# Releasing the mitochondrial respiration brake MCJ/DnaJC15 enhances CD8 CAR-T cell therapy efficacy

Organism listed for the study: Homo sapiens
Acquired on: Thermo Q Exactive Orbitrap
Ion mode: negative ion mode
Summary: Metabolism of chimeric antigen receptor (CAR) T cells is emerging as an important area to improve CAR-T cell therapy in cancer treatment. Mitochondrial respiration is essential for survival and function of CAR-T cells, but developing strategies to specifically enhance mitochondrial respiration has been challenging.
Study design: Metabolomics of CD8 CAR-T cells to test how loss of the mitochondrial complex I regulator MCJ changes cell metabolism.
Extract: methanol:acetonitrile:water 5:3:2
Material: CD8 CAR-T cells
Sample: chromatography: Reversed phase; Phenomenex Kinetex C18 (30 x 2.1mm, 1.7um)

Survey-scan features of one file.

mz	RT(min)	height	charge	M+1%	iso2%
240.077	0.54	1.0e4	-	-	-
299.099	0.54	8.9e3	-	-	-
336.843	0.54	5.5e3	-	-	-
155.070	0.54	4.1e3	-	-	-
157.122	0.55	1.2e5	1	10	-
293.176	0.55	5.2e4	-	-	-
117.918	0.55	4.1e4	-	-	-
71.012	0.55	3.8e4	-	-	-
165.055	0.55	1.5e4	-	-	-
227.165	0.55	1.4e4	-	-	-
253.093	0.55	1.1e4	-	-	-
149.060	0.55	4.2e3	-	-	-
637.141	0.55	3.2e3	-	-	-
121.028	0.56	9.5e4	-	-	-
75.007	0.56	8.7e4	-	-	-
113.925	0.56	7.8e4	-	-	-
101.023	0.56	4.3e4	-	-	-
127.014	0.56	3.9e4	-	-	-
131.943	0.56	3.5e4	-	-	-
160.934	0.56	2.3e4	-	-	-
166.050	0.56	1.7e4	-	-	-
195.138	0.56	9.1e3	-	-	-
237.098	0.56	6.2e3	-	-	-
82.040	0.56	4.1e3	-	-	-
193.086	0.57	1.7e4	-	-	-
211.127	0.57	9.4e3	-	-	-
179.070	0.57	9.2e3	-	-	-
338.839	0.57	6.7e3	-	-	-
145.922	0.57	6.2e3	-	-	-
202.965	0.57	6.0e3	-	-	-
188.949	0.57	5.3e3	-	-	-
207.138	0.57	4.9e3	-	-	-
241.181	0.57	4.6e3	-	-	-
183.138	0.57	4.0e3	-	-	-
214.874	0.57	3.5e3	-	-	-
174.886	0.57	3.3e3	-	-	-
266.905	0.57	3.2e3	-	-	-
171.138	0.58	5.5e4	1	11	-
223.028	0.58	5.4e4	-	-	-
223.133	0.58	4.6e4	-	-	-
71.012	0.58	4.4e4	-	-	-
239.059	0.58	4.0e4	-	-	-
224.027	0.58	4.6e3	-	-	-
240.058	0.58	4.6e3	-	-	-
340.836	0.58	4.4e3	-	-	-
115.926	0.58	3.9e3	-	-	-
130.943	0.59	4.5e5	-	-	-
297.153	0.59	2.0e5	-	-	-
130.086	0.59	9.9e4	-	-	-
112.050	0.59	4.4e4	-	-	-
73.028	0.59	4.2e4	-	-	-
132.922	0.59	2.5e4	-	-	-
101.932	0.59	2.5e4	-	-	-
211.133	0.59	1.7e4	-	-	-
115.916	0.59	1.5e4	-	-	-
132.941	0.59	1.5e4	-	-	-
191.107	0.59	1.3e4	-	-	-
185.154	0.59	8.5e3	-	-	-
311.169	0.59	3.1e5	-	-	-
103.039	0.59	1.6e5	-	-	-
200.858	0.59	1.2e5	-	-	-
99.924	0.59	5.5e4	-	-	-
128.948	0.59	2.3e4	-	-	-
269.212	0.59	1.3e4	-	-	-
115.923	0.59	9.1e3	-	-	-
75.007	0.60	9.4e4	-	-	-
144.922	0.60	4.5e4	-	-	-
91.021	0.60	1.5e4	-	-	-
313.078	0.60	1.4e4	-	-	-
198.864	0.60	1.1e4	-	-	-
230.869	0.60	1.1e4	-	-	-
174.933	0.60	9.1e3	-	-	-
167.834	0.60	5.2e3	-	-	-
231.869	0.60	3.7e3	-	-	-
183.011	0.60	3.3e3	-	-	-
325.184	0.61	2.1e5	1	18	-
201.858	0.61	2.7e4	1	6	7
233.154	0.61	1.4e4	-	-	-
199.170	0.61	1.4e4	-	-	-
366.165	0.61	3.8e3	-	-	-
419.152	0.61	3.2e3	-	-	-
116.919	0.62	2.3e5	1	7	-
100.932	0.62	2.2e5	-	-	-
90.026	0.62	5.1e4	-	-	-
149.008	0.62	1.2e4	-	-	-
297.243	0.62	1.1e4	-	-	-
102.931	0.62	7.6e3	-	-	-
222.840	0.62	6.0e3	-	-	-
145.049	0.62	5.9e3	-	-	-
202.857	0.62	5.9e3	-	-	-
284.878	0.62	5.4e3	-	-	-
213.185	0.62	5.2e3	-	-	-
132.947	0.62	4.6e3	-	-	-
131.946	0.62	4.4e3	-	-	-
199.850	0.62	3.2e3	-	-	-
115.919	0.63	1.9e6	-	-	-
117.918	0.63	5.7e4	-	-	-
165.040	0.63	3.5e4	-	-	-
92.927	0.63	3.0e4	-	-	-
117.924	0.63	1.7e4	-	-	-
188.902	0.63	8.1e3	-	-	-
101.023	0.64	5.9e4	-	-	-
299.202	0.64	1.3e4	-	-	-
365.164	0.64	1.2e4	-	-	-
126.904	0.64	3.8e3	-	-	-
270.798	0.64	3.3e3	-	-	-
90.026	0.65	5.3e4	-	-	-
227.201	0.65	2.7e4	-	-	-
187.097	0.65	4.3e3	-	-	-
253.217	0.65	3.2e4	-	-	-
299.259	0.65	9.0e3	-	-	-
215.921	0.65	5.9e3	-	-	-
204.030	0.65	3.6e3	-	-	-
341.174	0.65	3.4e3	-	-	-
99.924	0.66	5.3e4	-	-	-
131.943	0.66	4.2e4	-	-	-
305.197	0.66	3.8e4	1	11	-
365.218	0.66	1.3e4	-	-	-
467.286	0.66	7.1e3	-	-	-
351.203	0.66	6.3e3	-	-	-
130.086	0.67	2.9e5	1	7	-
116.070	0.67	7.6e4	1	6	-
115.915	0.67	1.4e4	-	-	-
241.217	0.67	1.4e4	-	-	-
279.233	0.67	1.2e4	-	-	-
99.007	0.67	7.9e3	-	-	-
163.060	0.67	4.0e3	-	-	-
134.887	0.67	3.3e3	-	-	-
89.023	0.68	1.7e6	-	-	-
75.007	0.68	1.1e5	-	-	-
87.007	0.68	7.4e4	-	-	-
71.012	0.68	5.8e4	-	-	-
127.014	0.68	5.5e4	-	-	-
113.023	0.68	2.3e4	-	-	-
159.029	0.68	6.4e3	-	-	-
171.831	0.69	6.9e3	-	-	-
509.361	0.69	6.7e3	-	-	-
443.242	0.69	5.1e3	-	-	-
255.233	0.70	1.0e6	1	17	1
156.989	0.70	4.7e3	-	-	-
266.804	0.70	4.0e3	-	-	-
281.248	0.70	1.8e5	1	19	-
92.927	0.70	4.9e4	-	-	-
147.029	0.70	8.8e3	-	-	-
151.060	0.70	5.7e3	-	-	-
113.047	0.70	3.9e3	-	-	-
75.007	0.71	9.0e4	-	-	-
723.478	0.71	5.4e3	-	-	-
168.831	0.71	3.5e3	-	-	-
148.042	0.71	3.4e3	-	-	-
99.924	0.72	5.1e4	-	-	-
71.012	0.73	5.9e4	-	-	-
73.028	0.73	5.3e4	-	-	-
269.249	0.73	1.6e4	-	-	-
115.915	0.73	1.4e4	-	-	-
473.385	0.73	1.2e4	-	-	-
98.938	0.73	1.2e4	-	-	-
329.288	0.73	9.3e3	1	23	-
519.390	0.73	7.5e3	-	-	-
193.815	0.73	7.1e3	-	-	-
153.867	0.73	4.4e3	-	-	-
390.313	0.74	1.2e4	-	-	-
375.293	0.74	9.7e3	-	-	-
617.482	0.74	5.7e3	-	-	-
198.808	0.74	4.3e3	-	-	-
112.050	0.75	3.5e5	-	-	-
128.034	0.75	3.3e4	1	7	-
165.836	0.75	1.8e4	-	-	-
162.841	0.75	1.6e4	-	-	-
164.839	0.75	1.5e4	-	-	-
167.836	0.75	1.1e4	-	-	-
268.801	0.75	4.2e3	-	-	-
723.980	0.75	4.0e3	-	-	-
189.861	0.75	3.3e3	-	-	-
190.899	0.75	3.2e3	-	-	-
242.176	0.75	3.1e3	-	-	-
295.264	0.76	3.0e4	-	-	-
163.839	0.76	1.9e4	-	-	-
166.834	0.76	5.9e3	-	-	-
747.478	0.76	3.8e3	-	-	-
165.074	0.76	3.5e3	-	-	-
116.933	0.76	1.1e5	-	-	-
117.918	0.76	5.1e4	-	-	-
150.888	0.76	4.2e3	-	-	-
449.294	0.76	3.8e3	-	-	-
152.883	0.76	3.6e3	-	-	-
821.646	0.76	3.2e3	-	-	-
283.264	0.77	5.8e5	1	21	2
73.028	0.77	6.0e4	-	-	-
389.309	0.77	4.3e4	-	-	-
96.921	0.77	6.1e3	-	-	-
407.265	0.77	6.0e3	-	-	-
365.266	0.77	5.1e3	-	-	-
383.189	0.77	3.9e3	-	-	-
236.105	0.77	3.6e3	-	-	-
114.935	0.78	2.4e5	-	-	-
101.023	0.78	1.9e5	-	-	-
123.901	0.78	1.2e5	-	-	-
113.925	0.78	9.1e4	-	-	-
161.044	0.79	1.0e5	-	-	-
85.028	0.79	1.8e4	-	-	-
143.034	0.79	1.1e4	-	-	-
376.296	0.79	3.2e3	-	-	-
71.012	0.82	6.1e4	-	-	-
115.916	0.82	1.5e4	-	-	-
208.921	0.82	4.3e3	-	-	-
99.924	0.82	5.9e4	-	-	-
89.023	0.83	1.2e6	-	-	-
101.023	0.83	2.0e5	-	-	-
123.901	0.83	1.3e5	-	-	-
113.925	0.83	9.2e4	-	-	-
144.964	0.83	5.5e3	-	-	-
117.918	0.84	5.3e4	-	-	-
212.834	0.84	9.7e3	-	-	-
83.012	0.84	6.4e3	-	-	-
221.842	0.84	3.1e3	-	-	-
71.012	0.85	6.0e4	-	-	-
219.845	0.85	4.6e3	-	-	-
116.933	0.86	1.1e5	-	-	-
75.007	0.86	8.4e4	-	-	-
214.832	0.86	8.2e3	-	-	-
227.794	0.86	3.4e3	-	-	-
73.028	0.87	6.0e4	-	-	-
99.924	0.87	5.9e4	-	-	-
248.973	0.87	1.9e4	-	-	-
160.841	0.87	1.7e4	-	-	-
158.911	0.87	1.5e4	-	-	-
257.819	0.87	1.3e4	-	-	-
106.979	0.87	7.4e3	-	-	-
261.775	0.87	5.7e3	-	-	-
271.835	0.87	4.2e3	-	-	-
269.838	0.87	3.9e3	-	-	-
259.816	0.87	3.8e3	-	-	-
114.948	0.87	3.5e3	-	-	-
197.807	0.87	1.6e5	-	-	-
195.810	0.87	1.3e5	1	2	-
199.804	0.87	7.5e4	1	3	24
160.910	0.87	1.6e4	-	-	-
162.838	0.87	1.6e4	-	-	-
115.915	0.87	1.2e4	-	-	-
255.822	0.87	9.4e3	-	-	-
89.020	0.87	7.7e3	-	-	-
490.130	0.87	7.0e3	1	32	96
263.772	0.87	6.9e3	-	-	-
293.783	0.87	5.2e3	-	-	-
291.786	0.87	5.0e3	-	-	-
82.953	0.88	4.5e4	-	-	-
84.950	0.88	1.5e4	-	-	-
156.911	0.88	4.6e3	-	-	-
164.835	0.88	3.7e3	-	-	-
101.023	0.89	1.6e5	-	-	-
142.943	0.90	1.3e4	-	-	-
99.007	0.90	6.9e3	-	-	-
89.023	0.91	1.1e6	-	-	-
103.039	0.91	1.1e5	-	-	-
117.918	0.91	4.6e4	-	-	-
127.014	0.91	4.5e4	-	-	-
98.948	0.91	4.1e4	-	-	-
117.924	0.91	1.4e4	-	-	-
73.028	0.92	6.3e4	-	-	-
174.950	0.92	6.0e3	-	-	-
149.993	0.92	4.9e3	-	-	-
123.901	0.93	1.4e5	-	-	-
132.867	0.93	1.1e5	-	-	-
134.864	0.93	9.0e4	-	-	-
136.862	0.93	3.7e4	-	-	-
223.798	0.93	2.3e4	-	-	-
221.800	0.93	1.4e4	-	-	-
155.873	0.93	8.9e3	-	-	-
319.094	0.93	7.0e3	-	-	-
519.390	0.93	6.9e3	-	-	-
138.859	0.93	6.6e3	-	-	-
747.478	0.93	3.6e3	2	82	-
723.479	0.93	3.2e3	-	-	-
533.406	0.94	1.6e4	1	38	11
930.769	0.94	3.7e3	-	-	-
831.676	0.94	3.7e3	-	-	-
449.294	0.94	3.5e3	-	-	-
89.023	0.95	1.2e6	-	-	-
293.176	0.95	5.7e3	-	-	-
701.594	0.95	4.9e3	1	62	-
87.007	0.96	6.2e4	-	-	-
117.918	0.96	3.9e4	-	-	-
785.671	0.96	2.8e4	1	67	28
142.924	0.96	5.8e3	-	-	-
474.387	0.96	4.3e3	-	-	-
287.994	0.96	3.6e3	-	-	-
71.012	0.97	5.4e4	-	-	-
225.795	0.97	1.1e4	-	-	-
617.482	0.97	4.6e3	1	51	-
99.007	0.98	7.8e3	-	-	-
929.767	0.98	3.9e3	-	-	-
116.919	0.99	1.5e5	-	-	-
73.028	0.99	7.1e4	-	-	-
99.924	0.99	5.1e4	-	-	-
146.982	0.99	7.1e3	-	-	-
